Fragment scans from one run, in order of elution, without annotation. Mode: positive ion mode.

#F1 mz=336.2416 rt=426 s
[109.0697, 2]; [150.0643, 3]; [152.0806, 4]; [195.0663, 7]; [224.1094, 100]; [225.1134, 12]; [336.2423, 52]

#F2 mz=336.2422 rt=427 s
[152.0817, 7]; [195.0677, 7]; [224.1090, 100]; [225.1118, 13]; [226.1143, 2]; [336.2419, 48]

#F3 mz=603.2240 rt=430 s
[483.2123, 8]; [498.2020, 58]; [499.2079, 65]; [500.2126, 22]; [520.2080, 8]; [526.1956, 10]; [527.2045, 75]; [528.2076, 25]; [529.1850, 11]; [530.1904, 6]; [543.2010, 15]; [544.2067, 11]; [545.2123, 7]; [603.2227, 100]

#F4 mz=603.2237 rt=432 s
[483.2063, 7]; [498.2020, 51]; [499.2074, 57]; [500.2119, 30]; [501.2196, 15]; [520.2091, 9]; [526.1997, 12]; [527.2037, 75]; [528.2081, 28]; [529.2156, 21]; [543.2037, 9]; [544.2075, 11]; [545.2090, 8]; [603.2231, 100]

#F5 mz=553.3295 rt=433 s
[133.0727, 40]; [169.0769, 41]; [171.0928, 45]; [181.0775, 34]; [183.0934, 33]; [196.1030, 44]; [197.1098, 33]; [209.1105, 34]; [211.1272, 100]; [212.1325, 30]; [237.1455, 33]; [263.1265, 39]; [319.1941, 41]; [553.3289, 97]

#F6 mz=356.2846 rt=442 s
[81.0336, 6]; [93.0344, 5]; [95.0514, 9]; [105.0374, 100]; [106.0417, 11]; [109.0719, 5]; [122.0673, 10]; [130.0379, 6]; [148.0498, 8]; [161.1097, 5]; [190.0996, 6]; [197.1099, 4]; [204.1163, 9]; [218.1353, 7]

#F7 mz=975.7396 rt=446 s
[129.0258, 2]; [131.0542, 3]; [184.0506, 3]; [300.1906, 2]; [333.2329, 13]; [424.3126, 5]; [456.2982, 2]; [497.3347, 3]; [499.3571, 100]; [500.3610, 29]; [501.3591, 6]; [631.4184, 4]; [718.6025, 3]; [972.6030, 2]

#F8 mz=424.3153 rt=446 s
[109.0171, 1]; [136.0455, 6]; [137.0508, 1]; [150.0622, 4]; [178.0970, 2]; [206.1319, 2]; [220.1477, 3]; [248.1812, 2]; [290.2315, 1]; [346.2966, 1]; [360.3141, 15]; [361.3174, 4]; [409.2901, 2]; [424.3148, 100]

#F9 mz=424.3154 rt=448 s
[109.0184, 2]; [136.0452, 7]; [137.0520, 2]; [150.0629, 6]; [178.0965, 3]; [206.1316, 2]; [220.1478, 3]; [248.1821, 1]; [290.2339, 2]; [346.2991, 2]; [360.3137, 13]; [361.3171, 3]; [409.2919, 3]; [424.3151, 100]

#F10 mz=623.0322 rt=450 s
[331.9430, 7]; [351.9495, 7]; [393.9626, 17]; [413.9695, 9]; [415.9656, 9]; [455.9801, 14]; [457.9771, 5]; [475.9891, 19]; [477.9862, 30]; [478.9819, 5]; [540.0041, 81]; [541.0074, 11]; [558.0156, 29]; [623.0323, 100]

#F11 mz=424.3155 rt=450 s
[109.0707, 2]; [136.0450, 8]; [149.1037, 2]; [150.0627, 3]; [154.0552, 2]; [178.0946, 2]; [206.1333, 3]; [290.2357, 3]; [313.1938, 2]; [360.3149, 14]; [361.3169, 4]; [367.1826, 4]; [409.2988, 4]; [424.3142, 100]

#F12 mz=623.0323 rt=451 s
[289.9297, 7]; [331.9413, 11]; [351.9497, 7]; [393.9624, 20]; [413.9710, 15]; [415.9637, 12]; [455.9816, 18]; [457.9775, 7]; [475.9897, 17]; [477.9851, 35]; [540.0037, 89]; [541.0061, 13]; [558.0153, 29]; [623.0311, 100]

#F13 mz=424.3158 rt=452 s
[133.0334, 3]; [136.0463, 15]; [150.0627, 9]; [184.0519, 3]; [206.1245, 3]; [220.9211, 4]; [269.1825, 3]; [305.1988, 3]; [347.2982, 5]; [360.3151, 17]; [361.3180, 4]; [367.1789, 8]; [409.2886, 5]; [424.3152, 100]

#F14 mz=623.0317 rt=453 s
[331.9413, 9]; [351.9496, 5]; [393.9627, 16]; [413.9691, 9]; [415.9651, 11]; [455.9807, 15]; [457.9792, 5]; [475.9884, 15]; [477.9843, 31]; [540.0037, 84]; [541.0067, 8]; [558.0142, 28]; [621.3899, 4]; [623.0310, 100]

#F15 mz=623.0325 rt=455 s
[331.9425, 10]; [373.9541, 6]; [393.9622, 19]; [413.9692, 12]; [415.9649, 13]; [455.9805, 17]; [457.9789, 6]; [475.9903, 19]; [477.9849, 37]; [540.0034, 86]; [541.0067, 10]; [558.0145, 34]; [621.3943, 5]; [623.0316, 100]

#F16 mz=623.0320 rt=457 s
[289.9291, 5]; [331.9411, 9]; [351.9498, 6]; [393.9630, 16]; [413.9698, 11]; [415.9646, 9]; [455.9834, 14]; [457.9817, 4]; [475.9893, 15]; [477.9847, 31]; [540.0044, 88]; [541.0083, 9]; [558.0150, 22]; [623.0315, 100]

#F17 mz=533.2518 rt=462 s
[471.2570, 2]; [477.2674, 3]; [486.1955, 3]; [487.2416, 3]; [490.2253, 3]; [500.2155, 10]; [501.2230, 6]; [505.2590, 11]; [506.2632, 3]; [515.2405, 100]; [516.2440, 32]; [517.2417, 6]; [518.2281, 3]; [533.2515, 94]

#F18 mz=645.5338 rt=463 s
[262.2389, 29]; [264.2528, 74]; [265.2565, 23]; [280.2493, 37]; [500.4810, 50]; [501.4794, 17]; [502.4929, 89]; [503.4980, 34]; [518.4920, 43]; [520.5051, 100]; [521.5092, 35]; [522.5192, 57]; [523.5254, 14]; [643.4255, 14]

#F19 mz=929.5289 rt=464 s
[184.0512, 1]; [347.0886, 1]; [405.1331, 1]; [566.5520, 2]; [653.3162, 7]; [654.3155, 2]; [679.3315, 4]; [680.3348, 2]; [681.3397, 1]; [731.5146, 1]; [767.4759, 1]; [926.7233, 1]; [927.7279, 1]; [929.5293, 100]

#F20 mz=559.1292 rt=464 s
[223.0467, 1]; [225.0414, 1]; [285.9953, 1]; [286.9960, 1]; [299.0442, 1]; [301.0488, 1]; [355.0585, 1]; [357.0554, 2]; [358.0578, 1]; [559.1288, 100]

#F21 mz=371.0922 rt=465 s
[73.0089, 20]; [167.0304, 10]; [266.9831, 70]; [267.9842, 11]; [268.9645, 24]; [281.0367, 17]; [283.0186, 12]; [284.9951, 100]; [285.9964, 20]; [286.9937, 15]; [299.0484, 41]; [300.0494, 12]; [303.0077, 9]; [355.0602, 10]

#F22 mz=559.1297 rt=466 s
[223.0457, 1]; [224.0462, 1]; [225.0402, 1]; [227.0196, 1]; [284.9953, 1]; [286.9936, 1]; [300.0524, 1]; [301.0479, 1]; [355.0609, 1]; [356.0599, 1]; [357.0592, 2]; [358.0572, 1]; [559.1294, 100]

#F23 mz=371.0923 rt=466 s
[73.0091, 26]; [149.0187, 11]; [167.0309, 8]; [266.9837, 63]; [267.9849, 14]; [268.9644, 24]; [281.0373, 16]; [283.0157, 10]; [284.9954, 100]; [285.9962, 23]; [286.9942, 12]; [299.0488, 36]; [300.0479, 8]; [355.0585, 11]

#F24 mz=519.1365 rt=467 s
[147.0387, 18]; [149.0186, 38]; [167.0305, 24]; [225.0253, 11]; [239.0781, 11]; [281.0360, 49]; [282.0388, 12]; [283.0269, 11]; [299.0484, 100]; [300.0490, 19]; [301.0487, 13]; [326.9532, 12]; [344.9661, 26]; [516.3265, 17]

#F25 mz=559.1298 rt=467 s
[223.0450, 1]; [224.0451, 1]; [225.0278, 1]; [227.0234, 1]; [284.9973, 1]; [285.9965, 1]; [286.9935, 1]; [299.0489, 1]; [300.0496, 1]; [301.0451, 1]; [356.0615, 1]; [357.0595, 2]; [358.0573, 1]; [559.1292, 100]

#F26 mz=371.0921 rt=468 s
[73.0092, 29]; [91.0222, 11]; [149.0177, 12]; [266.9840, 61]; [267.9843, 10]; [268.9640, 34]; [281.0366, 22]; [283.0180, 11]; [284.9959, 100]; [285.9970, 23]; [286.9934, 14]; [299.0476, 35]; [300.0474, 9]; [355.0606, 9]

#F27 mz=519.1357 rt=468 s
[147.0400, 21]; [149.0191, 25]; [167.0320, 21]; [202.1027, 26]; [248.1132, 36]; [266.1208, 23]; [281.0357, 24]; [299.0490, 78]; [300.0472, 19]; [344.1769, 16]; [404.1954, 18]; [456.3044, 26]; [516.3257, 100]; [517.3289, 53]

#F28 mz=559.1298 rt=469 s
[91.0232, 1]; [121.0717, 1]; [184.0478, 1]; [185.1122, 1]; [215.1559, 1]; [223.0466, 1]; [224.0457, 1]; [266.9815, 1]; [285.9957, 1]; [301.0450, 1]; [343.1895, 1]; [357.0542, 3]; [358.0601, 1]; [559.1295, 100]

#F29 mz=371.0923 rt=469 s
[73.0093, 32]; [150.9976, 12]; [167.0294, 16]; [266.9849, 49]; [267.9892, 11]; [268.9675, 25]; [281.0362, 11]; [283.0219, 13]; [284.9953, 100]; [285.9938, 17]; [286.9955, 19]; [299.0480, 25]; [355.0622, 13]; [369.1910, 11]

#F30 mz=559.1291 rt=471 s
[73.0087, 3]; [109.0693, 1]; [123.0846, 1]; [223.0418, 1]; [225.0261, 2]; [283.0338, 1]; [299.0462, 1]; [313.2592, 1]; [357.0583, 1]; [376.3051, 1]; [492.3799, 2]; [556.3528, 9]; [557.3533, 2]; [559.1283, 100]

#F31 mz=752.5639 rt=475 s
[95.0525, 8]; [129.0267, 7]; [133.0727, 12]; [145.0750, 8]; [184.0514, 29]; [203.1582, 6]; [294.3027, 7]; [307.2903, 12]; [361.2626, 100]; [362.2661, 33]; [392.2858, 26]; [393.2835, 6]; [611.5373, 6]; [612.5435, 7]

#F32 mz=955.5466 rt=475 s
[184.0515, 1]; [390.0245, 1]; [517.2667, 1]; [679.3330, 8]; [680.3392, 3]; [681.3367, 2]; [793.4921, 2]; [794.4861, 1]; [955.5455, 100]

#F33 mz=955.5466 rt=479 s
[184.0530, 1]; [390.0255, 1]; [541.3701, 2]; [542.3741, 1]; [653.3123, 4]; [654.3204, 1]; [679.3357, 5]; [680.3323, 2]; [681.3403, 1]; [705.3450, 2]; [706.3525, 1]; [793.4905, 1]; [794.5007, 1]; [955.5465, 100]

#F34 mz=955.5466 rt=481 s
[405.1244, 1]; [541.3717, 5]; [542.3793, 1]; [653.3141, 7]; [654.3140, 2]; [679.3284, 3]; [680.3379, 1]; [705.3456, 2]; [706.3585, 1]; [759.5312, 1]; [793.4939, 2]; [794.4920, 1]; [818.6089, 1]; [955.5455, 100]

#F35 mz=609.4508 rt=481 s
[107.0533, 8]; [109.0708, 5]; [133.0735, 7]; [135.0882, 6]; [145.0721, 6]; [161.1081, 7]; [173.1109, 6]; [267.1938, 6]; [307.2160, 19]; [308.2245, 6]; [541.3696, 100]; [542.3721, 33]; [543.3738, 6]; [609.4506, 15]

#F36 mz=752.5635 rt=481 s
[95.0513, 9]; [133.0723, 17]; [135.0882, 9]; [184.0502, 41]; [203.1590, 16]; [269.2104, 12]; [294.2993, 11]; [307.2852, 13]; [361.2640, 100]; [362.2673, 36]; [392.2855, 35]; [541.3690, 14]; [565.4797, 38]; [566.4905, 12]

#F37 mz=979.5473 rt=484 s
[104.0778, 2]; [184.0531, 4]; [226.9313, 2]; [403.2493, 2]; [541.3680, 3]; [677.3138, 2]; [678.3127, 2]; [679.3363, 3]; [705.3468, 4]; [706.3524, 2]; [790.5729, 2]; [817.5043, 2]; [977.5933, 2]; [979.5451, 100]

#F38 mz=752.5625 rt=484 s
[79.0188, 8]; [121.0713, 8]; [184.0512, 25]; [185.0585, 8]; [203.1595, 15]; [294.3000, 12]; [307.2874, 20]; [361.2641, 100]; [362.2666, 27]; [392.2863, 34]; [393.2887, 10]; [565.4789, 17]; [566.4875, 8]; [750.5934, 9]

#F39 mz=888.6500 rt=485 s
[104.0740, 43]; [184.0513, 41]; [368.0424, 8]; [482.3527, 28]; [483.3605, 11]; [502.4942, 11]; [510.3866, 19]; [518.4874, 9]; [520.5037, 16]; [701.6096, 18]; [702.6114, 11]; [870.5934, 7]; [870.6408, 10]; [888.6506, 100]

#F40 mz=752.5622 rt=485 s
[121.0713, 7]; [133.0716, 8]; [184.0501, 33]; [203.1586, 12]; [269.2108, 9]; [294.3046, 15]; [307.2882, 8]; [361.2638, 100]; [362.2654, 18]; [392.2855, 39]; [393.2833, 10]; [565.4815, 9]; [611.5417, 15]; [695.5040, 9]

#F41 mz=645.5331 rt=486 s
[262.2374, 32]; [264.2531, 87]; [265.2555, 17]; [280.2487, 46]; [500.4784, 55]; [501.4827, 18]; [502.4930, 92]; [503.4969, 30]; [518.4900, 47]; [519.4936, 19]; [520.5054, 94]; [521.5085, 36]; [522.5210, 100]; [523.5257, 21]

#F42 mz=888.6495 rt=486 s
[104.0745, 53]; [184.0502, 40]; [264.2527, 9]; [482.3560, 28]; [483.3600, 11]; [502.4935, 14]; [510.3905, 31]; [520.5037, 27]; [701.6079, 29]; [702.6127, 10]; [870.6017, 11]; [870.6394, 13]; [871.5961, 11]; [888.6516, 100]

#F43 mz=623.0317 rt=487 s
[289.9311, 6]; [331.9430, 10]; [351.9499, 6]; [393.9613, 20]; [413.9715, 11]; [415.9650, 12]; [455.9811, 17]; [457.9804, 6]; [475.9891, 19]; [477.9851, 31]; [540.0035, 92]; [541.0065, 10]; [558.0143, 28]; [623.0314, 100]

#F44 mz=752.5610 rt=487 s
[119.0557, 5]; [184.0500, 49]; [185.0548, 7]; [203.1613, 7]; [269.2127, 9]; [307.2863, 9]; [361.2631, 100]; [362.2695, 29]; [392.2847, 27]; [466.3228, 6]; [565.4780, 7]; [567.4958, 10]; [611.5394, 9]; [750.5950, 9]

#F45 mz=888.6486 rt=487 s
[104.0743, 43]; [184.0502, 40]; [482.3564, 24]; [483.3591, 7]; [502.4929, 7]; [510.3892, 28]; [511.3934, 9]; [520.5060, 21]; [521.5067, 5]; [701.6057, 19]; [702.6031, 11]; [870.5898, 11]; [871.5998, 5]; [888.6469, 100]

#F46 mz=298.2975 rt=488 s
[95.0514, 8]; [102.0596, 8]; [107.0546, 8]; [109.0328, 8]; [109.0697, 7]; [121.0710, 9]; [143.0573, 8]; [145.0738, 11]; [161.0681, 11]; [173.0752, 8]; [175.0914, 10]; [241.1412, 7]; [253.1790, 7]; [298.2987, 100]

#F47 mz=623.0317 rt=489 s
[289.9294, 4]; [331.9422, 8]; [351.9519, 6]; [393.9638, 15]; [413.9707, 12]; [415.9645, 11]; [455.9809, 16]; [457.9777, 5]; [475.9896, 16]; [477.9839, 31]; [540.0032, 86]; [541.0074, 9]; [558.0152, 27]; [623.0319, 100]

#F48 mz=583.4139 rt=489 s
[107.0537, 64]; [119.0551, 100]; [121.0712, 55]; [133.0727, 67]; [145.0737, 63]; [147.0895, 58]; [157.0758, 85]; [161.1068, 63]; [171.0921, 53]; [173.1086, 62]; [185.1085, 66]; [195.0950, 63]; [209.1121, 73]; [211.1283, 59]

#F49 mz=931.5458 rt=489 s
[184.0513, 3]; [566.5513, 4]; [567.5567, 1]; [655.3315, 5]; [656.3350, 2]; [679.3281, 5]; [680.3359, 2]; [681.3397, 1]; [733.5157, 1]; [769.4889, 2]; [790.5796, 1]; [873.5392, 1]; [928.7324, 1]; [931.5463, 100]

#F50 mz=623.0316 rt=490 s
[269.9222, 5]; [289.9299, 5]; [331.9415, 6]; [351.9497, 6]; [393.9625, 18]; [413.9705, 12]; [415.9652, 13]; [455.9812, 17]; [475.9880, 18]; [477.9844, 29]; [540.0032, 79]; [541.0073, 7]; [558.0137, 24]; [623.0312, 100]

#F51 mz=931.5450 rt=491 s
[300.2756, 6]; [321.3090, 3]; [566.5441, 19]; [567.5607, 7]; [612.5212, 3]; [655.3466, 3]; [668.6039, 3]; [679.3276, 7]; [765.4544, 5]; [927.7297, 4]; [928.7231, 5]; [928.7675, 5]; [929.7316, 5]; [931.5438, 100]

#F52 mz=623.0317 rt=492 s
[289.9304, 4]; [331.9428, 10]; [351.9498, 5]; [393.9638, 16]; [413.9688, 11]; [415.9661, 8]; [455.9808, 15]; [457.9800, 6]; [475.9875, 18]; [477.9858, 34]; [540.0033, 82]; [541.0061, 10]; [558.0145, 27]; [623.0321, 100]

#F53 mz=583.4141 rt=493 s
[119.0553, 63]; [133.0727, 60]; [143.0578, 53]; [145.0750, 74]; [157.0752, 100]; [159.0906, 51]; [171.0929, 64]; [173.1083, 49]; [183.0942, 50]; [195.0957, 54]; [197.1112, 49]; [209.1113, 75]; [261.1495, 46]; [283.1902, 40]

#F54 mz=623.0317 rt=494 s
[269.9218, 5]; [289.9295, 5]; [331.9408, 9]; [351.9502, 7]; [393.9632, 16]; [413.9705, 12]; [415.9660, 12]; [455.9832, 14]; [475.9893, 20]; [477.9848, 32]; [540.0038, 81]; [541.0067, 10]; [558.0146, 29]; [623.0317, 100]

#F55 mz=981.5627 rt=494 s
[184.0507, 2]; [339.1852, 2]; [347.0870, 1]; [370.2244, 1]; [611.5382, 1]; [663.4780, 2]; [679.3326, 5]; [680.3395, 2]; [705.3422, 3]; [706.3554, 1]; [769.4828, 1]; [819.4969, 1]; [979.5513, 1]; [981.5626, 100]

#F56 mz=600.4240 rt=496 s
[109.0305, 2]; [121.0723, 4]; [184.0536, 3]; [199.1255, 2]; [231.1176, 2]; [344.1714, 25]; [345.1772, 7]; [498.1978, 2]; [499.2058, 2]; [597.4402, 3]; [597.5014, 3]; [598.4099, 2]; [598.4907, 3]; [600.4222, 100]

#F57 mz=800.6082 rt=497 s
[104.0745, 11]; [124.9715, 3]; [132.0732, 4]; [184.0509, 100]; [185.0539, 11]; [307.2137, 3]; [797.6328, 4]; [798.6410, 4]; [800.6068, 74]

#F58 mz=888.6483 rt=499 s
[104.0744, 50]; [184.0508, 39]; [207.9779, 6]; [305.9669, 9]; [482.3596, 35]; [483.3677, 13]; [510.3862, 27]; [520.5062, 14]; [701.6058, 20]; [702.6116, 9]; [870.6004, 12]; [871.6502, 7]; [886.6091, 14]; [888.6469, 100]

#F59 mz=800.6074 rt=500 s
[104.0744, 11]; [124.9705, 2]; [132.0731, 6]; [184.0508, 100]; [185.0539, 8]; [797.6252, 4]; [798.6426, 3]; [800.6063, 69]

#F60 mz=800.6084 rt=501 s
[104.0745, 14]; [132.0728, 7]; [184.0509, 100]; [185.0536, 13]; [797.6270, 4]; [798.6403, 4]; [800.6066, 80]

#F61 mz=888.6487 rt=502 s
[104.0748, 42]; [184.0504, 29]; [309.2328, 10]; [482.3539, 24]; [510.3876, 26]; [511.3930, 8]; [518.4992, 6]; [520.5053, 16]; [544.3150, 7]; [701.6053, 21]; [702.6190, 10]; [870.6210, 7]; [886.6053, 8]; [888.6500, 100]

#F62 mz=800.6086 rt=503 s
[86.0617, 2]; [104.0744, 17]; [132.0739, 8]; [184.0506, 100]; [185.0533, 8]; [186.0558, 3]; [797.6335, 5]; [798.6328, 4]; [800.6075, 80]

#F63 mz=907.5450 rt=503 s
[104.0752, 8]; [132.0738, 3]; [184.0500, 5]; [207.9796, 3]; [390.0260, 5]; [493.2680, 3]; [538.5175, 5]; [655.3323, 8]; [656.3303, 4]; [851.5604, 10]; [852.5634, 5]; [904.6083, 3]; [905.5741, 2]; [907.5461, 100]

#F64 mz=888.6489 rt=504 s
[104.0745, 46]; [184.0502, 40]; [368.0414, 7]; [482.3546, 27]; [483.3623, 9]; [500.4796, 7]; [502.5023, 7]; [510.3860, 19]; [520.5050, 16]; [701.6112, 26]; [702.6147, 9]; [870.6215, 12]; [886.5986, 8]; [888.6490, 100]

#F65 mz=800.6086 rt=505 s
[104.0748, 20]; [124.9707, 2]; [132.0734, 8]; [184.0508, 100]; [185.0542, 12]; [186.0548, 2]; [797.6260, 5]; [798.6342, 3]; [800.6079, 77]

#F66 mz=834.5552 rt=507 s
[104.0770, 21]; [184.0511, 83]; [253.2754, 19]; [277.2003, 17]; [305.1976, 66]; [309.3019, 22]; [392.2325, 23]; [631.5295, 93]; [632.5316, 61]; [649.5439, 52]; [651.5398, 21]; [775.5238, 31]; [832.5977, 100]; [832.7193, 17]

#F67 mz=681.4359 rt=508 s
[189.1049, 1]; [213.1073, 1]; [297.1700, 1]; [303.1803, 1]; [329.1998, 2]; [369.1939, 22]; [370.1970, 5]; [371.1969, 1]; [387.2058, 3]; [429.2180, 10]; [430.2234, 2]; [621.4132, 6]; [622.4213, 3]; [681.4354, 100]

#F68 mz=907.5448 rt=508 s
[104.0734, 1]; [184.0542, 1]; [207.9792, 1]; [313.2625, 1]; [497.3083, 1]; [651.3005, 2]; [652.3041, 1]; [659.3622, 6]; [660.3663, 3]; [745.4899, 1]; [767.4790, 1]; [851.5518, 1]; [852.5701, 1]; [907.5446, 100]

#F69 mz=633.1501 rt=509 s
[223.0451, 2]; [224.0450, 1]; [225.0336, 1]; [284.9954, 1]; [286.9954, 1]; [299.0499, 1]; [301.0452, 1]; [355.0606, 2]; [356.0577, 2]; [357.0573, 3]; [358.0600, 1]; [373.0927, 1]; [505.4752, 1]; [633.1500, 100]

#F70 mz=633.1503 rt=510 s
[223.0444, 2]; [225.0389, 1]; [284.9981, 1]; [286.9937, 1]; [299.0492, 2]; [300.0493, 1]; [301.0455, 1]; [355.0611, 2]; [356.0606, 2]; [357.0578, 4]; [358.0561, 1]; [361.0179, 1]; [373.0881, 1]; [633.1503, 100]

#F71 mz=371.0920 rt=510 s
[73.0087, 27]; [149.0188, 14]; [266.9839, 64]; [267.9842, 16]; [268.9632, 28]; [269.9633, 8]; [281.0371, 18]; [283.0183, 13]; [284.9958, 100]; [285.9971, 20]; [286.9916, 11]; [299.0492, 46]; [300.0498, 14]; [303.0064, 9]

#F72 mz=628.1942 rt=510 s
[223.0446, 50]; [224.0450, 11]; [225.0250, 22]; [266.9839, 15]; [281.0363, 17]; [284.9952, 31]; [299.0482, 40]; [300.0490, 10]; [341.0069, 9]; [355.0600, 100]; [356.0606, 36]; [357.0574, 19]; [359.0179, 22]; [371.0919, 21]

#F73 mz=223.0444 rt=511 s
[132.9852, 4]; [150.9966, 6]; [169.0105, 6]; [178.9426, 4]; [189.0015, 6]; [190.9790, 84]; [191.9793, 13]; [192.9783, 7]; [196.9539, 5]; [207.0123, 89]; [208.0117, 15]; [208.9912, 100]; [209.9917, 22]; [210.9892, 12]

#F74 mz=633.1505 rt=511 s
[223.0452, 3]; [225.0418, 1]; [284.9954, 2]; [285.9965, 1]; [286.9938, 1]; [299.0490, 1]; [300.0488, 1]; [301.0446, 1]; [355.0597, 3]; [356.0600, 2]; [357.0575, 5]; [358.0583, 1]; [361.0178, 1]; [633.1501, 100]

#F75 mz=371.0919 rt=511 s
[73.0096, 23]; [149.0179, 12]; [167.0317, 12]; [250.9508, 10]; [266.9838, 69]; [267.9825, 14]; [268.9646, 38]; [269.9649, 9]; [281.0349, 20]; [283.0139, 11]; [284.9949, 100]; [285.9961, 19]; [286.9952, 17]; [299.0478, 44]

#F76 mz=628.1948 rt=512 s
[223.0451, 43]; [224.0454, 9]; [225.0262, 21]; [266.9830, 12]; [281.0366, 11]; [284.9953, 29]; [299.0479, 49]; [355.0603, 100]; [356.0594, 32]; [357.0577, 16]; [359.0186, 20]; [371.0901, 16]; [486.4617, 17]; [504.4739, 12]

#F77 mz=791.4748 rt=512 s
[184.0510, 64]; [185.0566, 2]; [243.0678, 3]; [515.2595, 19]; [516.2590, 6]; [517.2731, 17]; [518.2748, 4]; [607.5085, 3]; [731.4989, 6]; [732.5081, 3]; [733.5128, 3]; [788.5770, 3]; [789.5200, 3]; [791.4745, 100]

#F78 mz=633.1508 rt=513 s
[119.0558, 1]; [223.0446, 1]; [225.0417, 1]; [262.2376, 2]; [286.9953, 1]; [299.0443, 2]; [355.0592, 3]; [356.0575, 3]; [357.0571, 3]; [373.0829, 1]; [431.0737, 1]; [486.4638, 1]; [505.4758, 2]; [633.1502, 100]

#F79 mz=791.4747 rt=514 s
[146.9554, 4]; [184.0510, 100]; [515.2571, 3]; [517.2684, 3]; [731.5007, 10]; [732.5051, 5]; [733.5112, 3]; [788.5772, 5]; [789.5214, 4]; [791.4731, 20]

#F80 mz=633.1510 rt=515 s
[223.0428, 2]; [262.2364, 2]; [263.2379, 2]; [302.0477, 2]; [309.2305, 2]; [325.1980, 2]; [356.0634, 2]; [357.0561, 4]; [486.4608, 2]; [487.4635, 2]; [505.4805, 2]; [631.3972, 4]; [631.4674, 2]; [633.1499, 100]

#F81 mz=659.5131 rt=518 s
[245.2101, 8]; [262.2378, 74]; [263.2397, 18]; [296.2462, 24]; [350.2985, 6]; [356.1866, 10]; [486.4608, 6]; [498.4622, 6]; [516.4736, 79]; [517.4774, 34]; [518.4822, 6]; [534.4861, 100]; [535.4889, 39]; [536.4966, 6]

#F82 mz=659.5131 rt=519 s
[245.2099, 5]; [262.2374, 69]; [263.2409, 13]; [278.2343, 6]; [292.2484, 5]; [296.2440, 19]; [350.2971, 7]; [486.4636, 7]; [498.4632, 6]; [516.4746, 80]; [517.4774, 32]; [534.4850, 100]; [535.4893, 32]; [536.4915, 8]

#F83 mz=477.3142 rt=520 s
[125.0301, 12]; [135.0155, 7]; [153.0288, 46]; [154.0315, 4]; [171.0416, 36]; [172.0462, 3]; [253.0505, 3]; [305.1589, 11]; [306.1654, 2]; [365.1836, 22]; [366.1878, 4]; [417.2905, 13]; [418.2900, 3]; [477.3139, 100]

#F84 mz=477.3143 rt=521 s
[119.0552, 3]; [125.0302, 11]; [135.0150, 14]; [153.0286, 61]; [154.0327, 10]; [171.0409, 45]; [184.0522, 5]; [253.0558, 4]; [305.1611, 7]; [365.1842, 33]; [366.1933, 11]; [417.2910, 17]; [474.3525, 4]; [477.3145, 100]

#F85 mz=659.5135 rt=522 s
[262.2368, 72]; [263.2415, 14]; [296.2448, 19]; [369.1942, 16]; [429.2174, 9]; [486.4641, 9]; [516.4742, 84]; [517.4776, 30]; [518.4808, 7]; [534.4851, 100]; [535.4888, 35]; [536.4898, 8]; [597.4108, 6]; [657.4331, 87]

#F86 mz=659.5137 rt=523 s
[262.2369, 79]; [263.2393, 14]; [274.2402, 6]; [296.2446, 17]; [369.1948, 12]; [429.2165, 7]; [486.4608, 9]; [498.4626, 6]; [516.4746, 89]; [517.4769, 35]; [534.4850, 100]; [535.4893, 39]; [536.4905, 8]; [657.4338, 71]

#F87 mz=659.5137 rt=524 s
[262.2366, 68]; [263.2407, 17]; [274.2374, 6]; [296.2448, 20]; [350.2962, 5]; [486.4628, 7]; [498.4625, 8]; [516.4744, 84]; [517.4779, 34]; [518.4816, 7]; [534.4849, 100]; [535.4893, 38]; [536.4926, 6]; [657.4352, 34]

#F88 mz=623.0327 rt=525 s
[289.9286, 6]; [331.9435, 8]; [351.9492, 6]; [393.9619, 19]; [413.9706, 11]; [415.9646, 10]; [455.9806, 16]; [457.9762, 5]; [475.9899, 15]; [477.9837, 30]; [540.0038, 87]; [541.0076, 9]; [558.0160, 28]; [623.0315, 100]

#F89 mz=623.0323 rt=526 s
[289.9277, 5]; [331.9426, 6]; [351.9506, 5]; [393.9635, 18]; [413.9697, 9]; [415.9644, 11]; [455.9841, 14]; [457.9777, 7]; [475.9916, 17]; [477.9849, 33]; [540.0042, 81]; [541.0083, 7]; [558.0149, 24]; [623.0324, 100]

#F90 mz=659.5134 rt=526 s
[245.2094, 6]; [262.2375, 75]; [263.2404, 15]; [278.2340, 6]; [296.2454, 17]; [350.2946, 7]; [486.4641, 7]; [498.4620, 7]; [516.4743, 86]; [517.4774, 31]; [534.4844, 100]; [535.4891, 34]; [536.4922, 8]; [657.4327, 7]

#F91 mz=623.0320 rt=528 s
[289.9287, 5]; [331.9422, 9]; [351.9499, 6]; [393.9631, 19]; [413.9700, 8]; [415.9640, 10]; [455.9824, 13]; [457.9781, 5]; [475.9892, 15]; [477.9839, 34]; [540.0037, 82]; [541.0073, 9]; [558.0152, 25]; [623.0313, 100]

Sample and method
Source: Sarcophyton glaucum
Instrument: maXis
Extract: dichloromethane-methanol (1:1)
Genotype: clade F
Latitude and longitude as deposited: 7.08 N, 134.26 E
Material: soft coral tissue, dried
Method: C18 reverse phase, ESI positive, maXis
Dataset: Sarcophyton coral samples from Palau
Tags: coral
Accession: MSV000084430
